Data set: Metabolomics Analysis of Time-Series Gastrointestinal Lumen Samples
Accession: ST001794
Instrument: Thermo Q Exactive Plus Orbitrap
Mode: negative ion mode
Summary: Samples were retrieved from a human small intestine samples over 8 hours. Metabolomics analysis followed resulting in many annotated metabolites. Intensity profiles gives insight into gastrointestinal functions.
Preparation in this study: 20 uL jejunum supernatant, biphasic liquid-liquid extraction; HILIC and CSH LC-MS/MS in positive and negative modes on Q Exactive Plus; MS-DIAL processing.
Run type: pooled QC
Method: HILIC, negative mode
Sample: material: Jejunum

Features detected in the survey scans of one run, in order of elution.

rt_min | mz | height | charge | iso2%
6.20 | 423.233 | 1.1e5 | 1 | -
6.20 | 140.984 | 1.1e5 | - | -
6.21 | 337.092 | 3.1e5 | 1 | -
6.21 | 116.927 | 3.1e5 | - | -
6.21 | 185.021 | 1.4e5 | - | -
6.21 | 311.158 | 1.2e5 | - | -
6.21 | 340.223 | 1.0e5 | 1 | -
6.21 | 129.018 | 1.0e5 | - | -
6.21 | 487.349 | 9.9e4 | 1 | -
6.21 | 279.147 | 2.4e5 | 1 | 33
6.21 | 241.071 | 1.1e5 | - | -
6.21 | 447.149 | 8.7e4 | 1 | -
6.22 | 132.866 | 5.8e5 | - | -
6.22 | 263.079 | 1.2e5 | - | -
6.22 | 263.139 | 6.0e5 | 1 | -
6.22 | 328.161 | 3.3e5 | 2 | -
6.22 | 232.930 | 1.1e5 | - | -
6.23 | 527.295 | 1.3e5 | - | -
6.23 | 692.411 | 9.4e4 | - | -
6.25 | 500.277 | 2.2e5 | - | -
6.26 | 116.576 | 1.4e5 | - | -
6.26 | 116.328 | 4.1e5 | - | -
6.26 | 461.554 | 2.8e5 | - | -
6.26 | 564.226 | 2.6e5 | - | -
6.28 | 122.084 | 2.1e5 | - | -
6.28 | 526.246 | 1.9e5 | - | -
6.28 | 262.619 | 1.5e5 | - | -
6.28 | 287.611 | 1.4e5 | - | -
6.29 | 514.061 | 6.3e5 | - | -
6.29 | 128.821 | 5.6e5 | - | -
6.29 | 128.824 | 2.6e5 | - | -
6.29 | 511.080 | 1.4e5 | - | -
6.29 | 496.272 | 1.4e5 | - | -
6.29 | 517.514 | 1.3e5 | - | -
6.30 | 446.289 | 1.3e5 | - | -
6.30 | 129.070 | 1.1e5 | - | -
6.30 | 129.072 | 1.0e5 | - | -
6.30 | 515.062 | 1.5e5 | - | -
6.30 | 65.013 | 2.1e5 | - | -
6.31 | 112.984 | 1.8e5 | - | -
6.31 | 132.866 | 5.8e5 | - | -
6.31 | 462.285 | 1.9e5 | - | -
6.32 | 162.837 | 4.4e5 | - | -
6.32 | 160.840 | 4.3e5 | - | -
6.32 | 449.107 | 2.9e5 | 1 | -
6.32 | 169.832 | 1.8e5 | - | -
6.32 | 164.835 | 1.6e5 | - | -
6.32 | 167.835 | 1.5e5 | - | -
6.32 | 171.830 | 1.1e5 | - | -
6.32 | 197.807 | 2.1e5 | - | -
6.32 | 255.821 | 1.7e5 | - | -
6.32 | 257.818 | 1.5e5 | - | -
6.32 | 195.809 | 1.3e5 | - | -
6.32 | 199.804 | 9.2e4 | - | -
6.33 | 100.932 | 2.9e5 | - | -
6.33 | 273.037 | 1.7e5 | 1 | 38
6.33 | 500.277 | 1.5e5 | 1 | 30
6.33 | 328.223 | 1.1e5 | 1 | -
6.33 | 237.060 | 1.0e5 | - | -
6.34 | 112.984 | 2.7e5 | - | -
6.34 | 532.288 | 1.4e5 | - | -
6.34 | 288.619 | 9.5e4 | 2 | -
6.35 | 512.267 | 4.0e5 | 1 | -
6.35 | 61.987 | 1.3e5 | - | -
6.35 | 116.927 | 1.6e5 | - | -
6.36 | 112.984 | 3.1e5 | - | -
6.36 | 316.166 | 1.6e5 | - | -
6.36 | 184.079 | 2.2e5 | 1 | -
6.36 | 667.345 | 1.6e5 | - | -
6.36 | 550.244 | 1.2e5 | 1 | -
6.39 | 462.285 | 3.9e5 | 1 | -
6.39 | 140.984 | 9.5e4 | - | -
6.39 | 431.229 | 9.8e4 | - | -
6.40 | 216.086 | 6.7e5 | 1 | -
6.40 | 100.932 | 2.6e5 | - | -
6.40 | 170.995 | 1.0e5 | - | -
6.41 | 267.073 | 4.8e5 | 1 | -
6.41 | 65.013 | 1.8e5 | - | -
6.41 | 200.055 | 8.7e4 | - | -
6.42 | 132.866 | 6.9e5 | - | -
6.42 | 112.984 | 3.9e5 | - | -
6.42 | 116.927 | 2.9e5 | - | -
6.42 | 136.861 | 2.2e5 | - | -
6.42 | 133.049 | 1.3e5 | - | -
6.42 | 392.218 | 1.1e5 | 1 | -
6.42 | 368.106 | 4.0e5 | - | -
6.42 | 149.044 | 1.1e5 | - | -
6.42 | 157.035 | 1.8e5 | - | -
6.42 | 757.271 | 1.1e5 | 1 | 13
6.44 | 500.266 | 2.8e5 | 1 | -
6.44 | 519.076 | 1.2e5 | 1 | -
6.44 | 165.018 | 9.1e4 | - | -
6.44 | 173.008 | 1.1e5 | - | -
6.44 | 195.050 | 9.9e4 | - | -
6.45 | 261.127 | 5.4e5 | 1 | 5
6.46 | 116.927 | 3.3e5 | - | -
6.46 | 522.237 | 9.0e4 | 1 | -
6.46 | 160.840 | 5.2e5 | 1 | -
6.46 | 65.013 | 2.3e5 | - | -
6.46 | 600.227 | 1.8e5 | 1 | -
6.46 | 498.288 | 1.4e5 | 1 | -
6.46 | 289.616 | 1.4e5 | 2 | -
6.46 | 636.298 | 9.0e4 | 1 | -
6.48 | 134.864 | 5.4e5 | - | -
6.48 | 462.285 | 1.9e5 | 1 | -
6.48 | 129.018 | 1.6e5 | - | -
6.48 | 563.233 | 1.8e5 | 1 | -
6.48 | 553.204 | 1.5e5 | 1 | 37
6.49 | 203.066 | 1.2e5 | - | -
6.49 | 530.278 | 1.4e5 | 1 | -
6.50 | 331.067 | 1.5e5 | 1 | -
6.50 | 215.032 | 2.2e5 | - | -
6.50 | 311.070 | 2.0e5 | 1 | -
6.50 | 129.018 | 1.9e5 | - | -
6.50 | 329.063 | 1.1e5 | 1 | -
6.50 | 187.018 | 9.7e4 | - | -
6.50 | 182.027 | 8.8e4 | - | -
6.51 | 185.021 | 3.0e5 | - | -
6.51 | 467.263 | 1.1e5 | 1 | -
6.52 | 555.170 | 1.3e5 | 1 | -
6.52 | 343.102 | 9.7e4 | 1 | -
6.52 | 129.018 | 1.9e5 | - | -
6.52 | 326.207 | 1.0e5 | 1 | -
6.52 | 348.192 | 9.1e4 | - | -
6.53 | 61.987 | 2.8e5 | - | -
6.53 | 115.919 | 1.6e5 | - | -
6.53 | 132.866 | 7.0e5 | - | -
6.53 | 160.840 | 4.1e5 | - | -
6.53 | 87.007 | 8.7e4 | - | -
6.54 | 449.107 | 1.6e5 | 1 | -
6.54 | 500.308 | 1.1e5 | 1 | -
6.54 | 116.927 | 3.9e5 | - | -
6.54 | 295.051 | 1.7e5 | 1 | 38
6.55 | 187.940 | 3.8e5 | - | -
6.56 | 334.122 | 1.3e5 | 1 | -
6.56 | 140.009 | 1.1e5 | - | -
6.57 | 381.048 | 3.2e5 | 1 | -
6.57 | 61.987 | 2.8e5 | - | -
6.57 | 553.300 | 1.4e5 | 1 | -
6.57 | 232.931 | 1.4e5 | - | -
6.57 | 443.154 | 8.6e4 | 1 | -
6.58 | 129.018 | 2.1e5 | - | -
6.58 | 549.146 | 1.3e5 | 1 | -
6.58 | 522.282 | 1.1e5 | 1 | -
6.58 | 183.015 | 8.6e4 | - | -
6.58 | 226.995 | 5.7e5 | - | -
6.58 | 100.932 | 3.3e5 | - | -
6.58 | 363.080 | 2.1e5 | 1 | -
6.58 | 302.150 | 4.9e5 | 1 | -
6.59 | 337.092 | 4.1e5 | - | -
6.59 | 140.984 | 1.1e5 | - | -
6.60 | 565.300 | 2.0e5 | 1 | 7
6.60 | 228.992 | 1.8e5 | - | -
6.60 | 579.350 | 9.0e4 | 1 | -
6.60 | 201.087 | 1.3e5 | 1 | -
6.60 | 314.208 | 1.0e5 | 1 | -
6.61 | 129.018 | 2.1e5 | - | -
6.62 | 496.267 | 1.1e5 | 1 | -
6.62 | 140.009 | 1.7e5 | - | -
6.63 | 116.927 | 4.5e5 | - | -
6.63 | 142.024 | 3.0e5 | - | -
6.63 | 611.378 | 2.4e5 | 1 | 6
6.63 | 129.018 | 2.2e5 | - | -
6.63 | 97.003 | 1.6e5 | - | -
6.63 | 189.029 | 1.1e5 | - | -
6.64 | 65.013 | 1.4e5 | - | -
6.64 | 132.866 | 6.4e5 | - | -
6.64 | 191.018 | 2.4e5 | - | -
6.64 | 599.319 | 2.2e5 | 1 | -
6.64 | 574.323 | 1.1e5 | 1 | -
6.65 | 100.932 | 3.3e5 | - | -
6.65 | 596.147 | 2.8e5 | 1 | 8
6.65 | 266.089 | 2.0e5 | 1 | -
6.65 | 144.922 | 1.1e5 | - | -
6.65 | 296.024 | 9.6e4 | - | -
6.65 | 345.972 | 9.7e4 | 1 | -
6.65 | 291.032 | 9.6e4 | - | -
6.66 | 142.024 | 6.6e5 | 1 | 2
6.66 | 140.009 | 4.6e5 | 1 | -
6.66 | 97.003 | 2.4e5 | - | -
6.66 | 229.033 | 1.9e5 | - | -
6.66 | 285.995 | 1.0e5 | - | -
6.66 | 116.927 | 4.4e5 | - | -
6.68 | 129.018 | 2.3e5 | 1 | -
6.68 | 462.176 | 2.0e5 | 1 | -
6.68 | 371.074 | 1.0e5 | 1 | 30
6.68 | 229.071 | 9.9e4 | 1 | -
6.68 | 493.145 | 9.7e4 | 1 | -
6.69 | 115.919 | 1.4e5 | - | -
6.69 | 595.287 | 1.2e5 | 1 | -
6.69 | 395.061 | 9.8e4 | - | -
6.70 | 166.016 | 5.6e5 | 1 | 5
6.70 | 571.287 | 3.9e5 | 1 | 7
6.70 | 100.932 | 3.6e5 | - | -
6.70 | 314.208 | 2.1e5 | 1 | -
6.70 | 350.184 | 1.4e5 | 1 | 33
6.70 | 411.260 | 1.2e5 | 1 | -
6.70 | 334.176 | 1.0e5 | 1 | -
6.72 | 387.071 | 2.2e5 | 1 | -
6.73 | 160.840 | 5.3e5 | - | -
6.73 | 112.984 | 5.1e5 | - | -
6.73 | 363.164 | 2.0e5 | 2 | -
6.73 | 411.075 | 6.3e5 | 1 | 2
6.73 | 142.024 | 2.2e5 | - | -
6.73 | 208.933 | 2.0e5 | - | -
6.74 | 159.028 | 1.2e5 | - | -
6.74 | 102.955 | 1.1e5 | - | -
6.75 | 172.956 | 8.5e4 | - | -
6.75 | 61.987 | 2.6e5 | - | -
6.75 | 139.025 | 2.4e5 | 1 | -
6.75 | 129.018 | 2.1e5 | - | -
6.75 | 300.056 | 1.0e5 | 1 | -
6.76 | 160.840 | 5.1e5 | - | -
6.76 | 300.192 | 2.3e5 | 1 | -
6.77 | 100.932 | 3.5e5 | - | -
6.77 | 494.311 | 2.3e5 | 1 | 5
6.77 | 61.987 | 2.6e5 | - | -
6.78 | 263.139 | 6.9e5 | 1 | -
6.78 | 112.984 | 5.1e5 | - | -
6.78 | 183.015 | 2.8e5 | 1 | -
6.79 | 160.840 | 5.8e5 | - | -
6.79 | 448.160 | 1.1e5 | 1 | -
6.79 | 297.142 | 1.0e5 | - | -
6.80 | 498.288 | 1.0e5 | 1 | -
6.80 | 102.955 | 1.0e5 | - | -
6.80 | 173.003 | 8.5e4 | - | -
6.80 | 213.878 | 1.5e5 | - | -
6.81 | 169.832 | 2.1e5 | - | -
6.81 | 261.891 | 2.0e5 | - | -
6.81 | 315.832 | 1.8e5 | - | -
6.81 | 167.835 | 1.7e5 | - | -
6.81 | 317.829 | 1.3e5 | - | -
6.81 | 297.868 | 1.3e5 | - | -
6.81 | 263.888 | 1.3e5 | - | -
6.81 | 299.865 | 1.1e5 | - | -
6.81 | 171.830 | 9.2e4 | - | -
6.81 | 219.844 | 2.3e5 | - | -
6.81 | 256.821 | 2.0e5 | 1 | 90
6.81 | 253.826 | 1.6e5 | - | -
6.81 | 261.812 | 8.9e4 | - | -
6.82 | 205.838 | 4.6e5 | - | -
6.82 | 207.835 | 3.9e5 | - | -
6.82 | 221.902 | 3.7e5 | - | -
6.82 | 485.165 | 2.2e5 | 1 | -
6.82 | 96.920 | 1.7e5 | - | -
6.82 | 177.912 | 1.6e5 | - | -
6.82 | 223.899 | 1.4e5 | - | -
6.82 | 152.882 | 1.3e5 | - | -
6.82 | 116.002 | 1.2e5 | - | -
6.82 | 209.833 | 1.2e5 | - | -
6.82 | 221.841 | 1.1e5 | - | -
6.82 | 150.885 | 1.1e5 | - | -
6.82 | 172.841 | 1.1e5 | - | -
6.82 | 179.839 | 1.1e5 | - | -
6.82 | 174.838 | 1.1e5 | - | -
6.82 | 125.871 | 1.0e5 | - | -
6.82 | 403.078 | 8.9e4 | - | -
6.83 | 660.341 | 4.6e5 | 1 | 9
6.83 | 493.145 | 3.4e5 | 1 | -
6.83 | 161.841 | 3.1e5 | - | -
6.83 | 448.305 | 3.1e5 | 1 | 3
6.83 | 72.942 | 2.5e5 | - | -
6.83 | 159.844 | 2.5e5 | - | -
6.83 | 265.132 | 1.8e5 | 1 | 35
6.83 | 402.121 | 1.6e5 | 1 | 29
6.83 | 351.038 | 1.5e5 | - | -
6.83 | 327.134 | 1.5e5 | 1 | -
6.83 | 289.056 | 1.5e5 | - | -
6.83 | 191.055 | 1.4e5 | - | -
6.83 | 545.251 | 1.2e5 | - | -
6.83 | 168.831 | 1.2e5 | - | -
6.83 | 343.042 | 1.2e5 | - | -
6.83 | 170.832 | 1.2e5 | - | -
6.83 | 515.118 | 1.1e5 | 1 | -
6.83 | 108.900 | 9.1e4 | - | -
6.84 | 153.867 | 5.6e5 | - | -
6.84 | 162.841 | 5.6e5 | 1 | 110
6.84 | 210.930 | 5.5e5 | - | -
6.84 | 509.274 | 3.6e5 | 1 | -
6.84 | 155.864 | 3.4e5 | - | -
6.84 | 187.036 | 3.3e5 | 1 | 33
6.84 | 166.834 | 2.8e5 | - | -
6.84 | 511.290 | 2.6e5 | 1 | -
6.84 | 286.911 | 2.1e5 | - | -
6.84 | 608.343 | 1.8e5 | 1 | -
6.84 | 209.933 | 1.2e5 | 1 | 40
6.84 | 96.968 | 1.1e5 | - | -
6.84 | 212.926 | 9.6e4 | - | -
6.84 | 70.944 | 3.8e5 | - | -
6.84 | 80.973 | 1.5e5 | - | -
6.84 | 194.904 | 1.1e5 | - | -
6.84 | 312.907 | 1.1e5 | 1 | 52
6.85 | 236.928 | 1.5e5 | - | -
6.85 | 330.918 | 1.4e5 | - | -
6.85 | 300.192 | 9.9e4 | 1 | -
6.85 | 191.815 | 9.7e4 | - | -
6.87 | 293.150 | 4.5e5 | 1 | 2
6.87 | 198.953 | 1.2e5 | - | -
6.87 | 329.126 | 1.0e5 | 1 | 36
6.88 | 80.973 | 4.7e5 | 1 | 50
6.89 | 132.922 | 1.0e5 | - | -
6.90 | 72.942 | 2.9e5 | - | -
6.90 | 136.890 | 2.6e5 | - | -
6.90 | 172.956 | 1.7e5 | - | -
6.90 | 254.066 | 1.7e5 | 1 | -
6.90 | 135.893 | 9.0e4 | - | -
6.90 | 82.953 | 2.1e5 | - | -
6.90 | 115.919 | 1.5e5 | - | -
6.91 | 153.867 | 6.2e5 | - | -
6.91 | 210.930 | 6.0e5 | - | -
6.91 | 286.911 | 1.8e5 | - | -
6.91 | 265.132 | 1.7e5 | 1 | 35
6.91 | 209.933 | 1.3e5 | - | -
6.91 | 288.908 | 1.2e5 | - | -
6.91 | 212.926 | 1.1e5 | - | -
6.91 | 156.846 | 9.1e4 | - | -
6.91 | 277.122 | 8.4e4 | - | -
6.92 | 464.300 | 5.5e5 | - | -
6.92 | 334.116 | 5.0e5 | 1 | 34
6.92 | 162.841 | 4.5e5 | - | -
6.92 | 100.932 | 4.0e5 | - | -
6.92 | 298.140 | 3.7e5 | 1 | -
6.92 | 155.864 | 3.7e5 | - | -
6.92 | 166.834 | 2.4e5 | - | -
6.92 | 159.844 | 1.9e5 | - | -
6.92 | 448.305 | 1.6e5 | 1 | -
6.92 | 168.831 | 1.3e5 | - | -
6.92 | 213.879 | 1.2e5 | - | -
6.92 | 256.821 | 2.6e5 | - | -
6.92 | 258.818 | 2.5e5 | 1 | 33
6.92 | 273.037 | 2.1e5 | 1 | 44
6.92 | 261.812 | 1.6e5 | - | -
6.92 | 495.222 | 1.5e5 | 1 | -
6.92 | 167.835 | 1.4e5 | - | -
6.92 | 330.202 | 1.2e5 | - | -
6.92 | 370.153 | 1.1e5 | - | -
6.92 | 289.056 | 9.0e4 | - | -
6.92 | 334.176 | 8.6e4 | - | -
6.92 | 171.830 | 8.6e4 | - | -
6.92 | 315.832 | 8.4e4 | - | -
6.93 | 448.160 | 4.4e5 | 1 | -
6.93 | 219.844 | 2.7e5 | - | -
6.93 | 337.092 | 2.6e5 | 1 | -
6.93 | 253.826 | 2.3e5 | - | -
6.93 | 221.841 | 1.9e5 | - | -
6.93 | 177.912 | 1.9e5 | - | -
6.93 | 96.920 | 1.9e5 | - | -
6.93 | 525.269 | 1.8e5 | 1 | -
6.93 | 169.832 | 1.7e5 | - | -
6.93 | 364.187 | 1.5e5 | - | -
6.93 | 391.196 | 1.4e5 | 1 | 63
6.93 | 150.885 | 1.3e5 | - | -
6.93 | 117.999 | 1.2e5 | - | -
6.93 | 515.118 | 1.1e5 | 1 | -
6.93 | 439.007 | 9.6e4 | - | -
6.93 | 343.043 | 9.3e4 | - | -
6.93 | 388.079 | 9.0e4 | 1 | 35
6.94 | 207.835 | 6.1e5 | - | -
6.94 | 205.838 | 5.7e5 | - | -
6.94 | 221.902 | 4.6e5 | - | -
6.94 | 116.927 | 2.8e5 | - | -
6.94 | 158.845 | 2.1e5 | - | -
6.94 | 209.833 | 1.8e5 | - | -
6.94 | 116.002 | 1.6e5 | - | -
6.94 | 181.836 | 1.6e5 | - | -
6.94 | 179.839 | 1.6e5 | - | -
6.94 | 125.871 | 1.3e5 | - | -
6.94 | 152.882 | 1.2e5 | - | -
6.94 | 131.033 | 8.6e4 | - | -
6.94 | 127.869 | 8.6e4 | - | -
6.95 | 201.801 | 6.9e5 | 1 | 9
6.95 | 174.838 | 1.8e5 | - | -
6.95 | 172.841 | 1.8e5 | - | -
6.95 | 223.899 | 1.7e5 | - | -
6.95 | 369.177 | 1.1e5 | - | -
6.95 | 193.814 | 3.2e5 | - | -
6.95 | 371.074 | 1.3e5 | 1 | 31
6.96 | 132.866 | 5.8e5 | - | -
6.96 | 261.891 | 1.8e5 | - | -
6.96 | 263.888 | 1.6e5 | - | -
6.96 | 299.865 | 1.2e5 | - | -
6.96 | 297.868 | 1.2e5 | - | -
6.96 | 668.317 | 9.5e4 | 1 | 31
6.96 | 530.278 | 9.5e4 | 1 | -
6.97 | 123.900 | 1.0e5 | - | -
6.97 | 116.024 | 1.0e5 | - | -
6.98 | 291.086 | 4.2e5 | 1 | 33
6.98 | 261.040 | 1.9e5 | 1 | 32
6.98 | 342.166 | 1.7e5 | 1 | -
6.98 | 124.990 | 5.7e5 | 1 | 10
6.98 | 211.132 | 5.0e5 | 1 | -
6.98 | 210.125 | 1.2e5 | - | -
6.99 | 182.031 | 6.7e5 | 1 | -
6.99 | 92.926 | 5.6e5 | - | -
6.99 | 334.116 | 4.9e5 | 1 | 33
6.99 | 261.123 | 4.7e5 | 1 | -
6.99 | 298.140 | 3.0e5 | 1 | 11
6.99 | 191.018 | 2.3e5 | 1 | -
6.99 | 129.018 | 1.8e5 | 1 | -
6.99 | 191.055 | 1.7e5 | - | -
